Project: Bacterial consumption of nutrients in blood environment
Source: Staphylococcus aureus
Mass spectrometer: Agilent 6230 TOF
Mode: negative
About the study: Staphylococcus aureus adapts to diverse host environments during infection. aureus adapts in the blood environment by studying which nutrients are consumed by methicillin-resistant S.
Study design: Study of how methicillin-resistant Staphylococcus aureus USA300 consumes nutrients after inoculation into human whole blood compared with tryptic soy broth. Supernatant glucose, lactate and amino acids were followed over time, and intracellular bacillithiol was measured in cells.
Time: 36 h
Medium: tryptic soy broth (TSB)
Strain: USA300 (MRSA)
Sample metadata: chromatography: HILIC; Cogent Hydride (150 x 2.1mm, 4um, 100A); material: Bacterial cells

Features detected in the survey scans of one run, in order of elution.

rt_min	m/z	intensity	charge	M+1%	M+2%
3.79	303.149	1.8e4	-	-	-
3.79	322.119	1.7e4	-	-	-
3.79	327.109	1.5e4	-	-	-
3.79	701.169	1.5e4	-	-	-
3.79	383.143	1.4e4	-	-	-
3.79	360.115	1.3e4	-	-	-
3.79	235.046	1.2e4	-	-	-
3.79	600.267	9.0e3	-	-	-
3.79	505.204	8.6e3	-	-	-
3.79	639.174	8.5e3	-	-	-
3.81	621.229	4.7e4	1	31	-
3.81	419.199	2.3e4	-	-	-
3.81	485.234	2.2e4	-	-	-
3.81	269.039	1.8e4	-	-	-
3.81	535.219	1.8e4	-	-	-
3.81	260.126	1.6e4	-	-	-
3.81	338.117	1.3e4	-	-	-
3.81	392.150	1.1e4	-	-	-
3.81	543.242	1.1e4	-	-	-
3.81	411.123	1.0e4	-	-	-
3.81	313.092	1.0e4	-	-	-
3.81	853.422	9.9e3	-	-	-
3.81	359.102	9.6e3	-	-	-
3.81	177.063	9.1e3	-	-	-
3.81	627.556	8.5e3	-	-	-
3.81	517.218	8.5e3	-	-	-
3.81	402.176	8.5e3	-	-	-
3.81	548.264	8.4e3	-	-	-
3.81	271.053	7.0e3	-	-	-
3.81	171.064	6.9e3	-	-	-
3.81	268.900	6.2e3	-	-	-
3.83	533.217	3.5e4	-	-	-
3.83	723.366	3.5e4	-	-	-
3.83	583.215	2.3e4	-	-	-
3.83	574.318	1.8e4	-	-	-
3.83	383.137	1.4e4	-	-	-
3.83	599.255	1.3e4	-	-	-
3.83	292.100	1.1e4	-	-	-
3.83	410.161	1.0e4	-	-	-
3.83	320.120	9.4e3	-	-	-
